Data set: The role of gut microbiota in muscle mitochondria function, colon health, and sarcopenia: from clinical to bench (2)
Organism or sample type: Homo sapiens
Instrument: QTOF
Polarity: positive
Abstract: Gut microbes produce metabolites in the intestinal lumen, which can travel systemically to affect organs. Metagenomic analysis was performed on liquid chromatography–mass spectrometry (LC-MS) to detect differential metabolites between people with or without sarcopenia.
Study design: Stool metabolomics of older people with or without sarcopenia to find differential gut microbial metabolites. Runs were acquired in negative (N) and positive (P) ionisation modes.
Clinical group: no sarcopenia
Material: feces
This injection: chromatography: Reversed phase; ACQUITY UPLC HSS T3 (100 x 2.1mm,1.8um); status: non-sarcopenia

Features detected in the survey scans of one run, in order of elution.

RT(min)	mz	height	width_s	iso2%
2.24	274.2	1.1e3	4	-
2.24	273.2	1.1e3	4	-
2.24	288.2	5.4e2	2	-
2.24	239.2	4.2e2	3	-
2.25	280.2	2.1e3	4	-
2.25	313.2	9.1e2	4	-
2.25	306.1	7.1e2	2	-
2.25	280.1	6.5e2	5	-
2.25	333.2	5.6e2	5	-
2.25	207.1	5.3e2	2	-
2.25	222.1	5.0e2	8	-
2.25	126.1	4.8e2	2	-
2.25	302.2	4.2e2	4	-
2.25	299.1	2.3e2	2	-
2.26	185.1	9.7e2	3	-
2.26	228.1	6.3e2	4	-
2.26	355.2	3.9e2	12	-
2.27	230.0	2.4e3	3	-
2.27	128.1	2.0e3	3	-
2.27	246.0	1.1e3	3	-
2.27	270.1	1.1e3	3	-
2.27	116.1	5.2e2	2	-
2.27	141.0	5.0e2	10	-
2.27	114.5	4.5e2	2	-
2.27	321.1	4.0e2	8	-
2.27	302.2	3.7e2	3	-
2.27	144.0	2.6e2	2	-
2.28	272.1	3.6e2	3	-
2.28	379.2	3.6e2	6	-
2.28	252.1	3.2e2	7	-
2.28	279.2	2.9e2	4	-
2.28	128.1	2.4e3	2	-
2.28	259.2	7.1e2	3	-
2.28	350.2	5.5e2	3	-
2.28	235.1	4.8e2	7	-
2.28	316.1	3.8e2	3	-
2.28	183.1	3.1e2	2	-
2.29	238.2	9.8e2	2	-
2.29	271.1	3.1e2	2	-
2.29	282.2	2.9e2	2	-
2.30	272.2	1.9e3	4	-
2.30	314.2	1.3e3	3	-
2.30	71.0	6.3e2	41	-
2.30	259.2	5.4e2	4	-
2.30	305.1	4.3e2	5	-
2.31	275.1	2.0e3	3	-
2.31	192.1	1.1e3	4	-
2.31	336.2	1.0e3	5	-
2.31	105.1	7.3e2	4	-
2.31	398.2	6.3e2	3	-
2.31	170.1	6.0e2	2	-
2.31	253.1	5.8e2	4	-
2.31	122.1	5.5e2	4	-
2.31	116.1	5.5e2	4	-
2.31	270.2	5.4e2	3	-
2.31	216.1	4.2e2	3	-
2.32	197.1	8.3e2	2	-
2.32	230.1	4.9e2	6	-
2.32	230.2	3.8e2	6	-
2.32	335.2	3.6e2	10	-
2.33	193.1	6.5e2	8	-
2.33	204.2	5.6e2	2	-
2.33	359.2	4.0e2	4	-
2.33	173.2	3.8e2	3	-
2.33	211.1	2.0e3	5	-
2.33	269.1	9.0e2	4	-
2.33	214.1	4.6e2	2	-
2.33	257.1	4.5e2	6	-
2.33	199.1	4.2e2	18	-
2.33	310.1	3.2e2	5	-
2.34	187.2	1.8e3	4	-
2.34	150.1	1.3e3	3	-
2.34	198.1	1.3e3	4	-
2.34	203.1	6.5e2	3	-
2.34	174.1	5.8e2	3	-
2.34	252.2	5.1e2	2	-
2.34	132.1	4.9e2	4	-
2.34	297.1	4.3e2	13	-
2.34	81.0	3.5e2	9	-
2.34	367.1	3.0e2	3	-
2.35	193.1	2.3e3	3	-
2.35	218.1	1.4e3	3	-
2.35	302.1	1.3e3	4	-
2.35	191.1	1.0e3	4	-
2.35	301.2	8.1e2	6	-
2.35	278.2	7.4e2	3	-
2.35	317.2	4.4e2	6	-
2.35	141.0	4.4e2	17	-
2.35	173.0	4.4e2	13	-
2.35	322.2	3.8e2	5	-
2.35	81.1	3.4e2	12	-
2.35	323.1	3.3e2	3	-
2.35	155.0	3.2e2	4	-
2.35	260.0	3.1e2	4	-
2.36	252.2	1.1e3	3	-
2.36	281.1	8.5e2	6	-
2.36	183.1	4.4e2	2	-
2.36	165.1	3.3e2	11	-
2.37	300.2	5.9e2	3	-
2.37	172.1	5.2e2	2	-
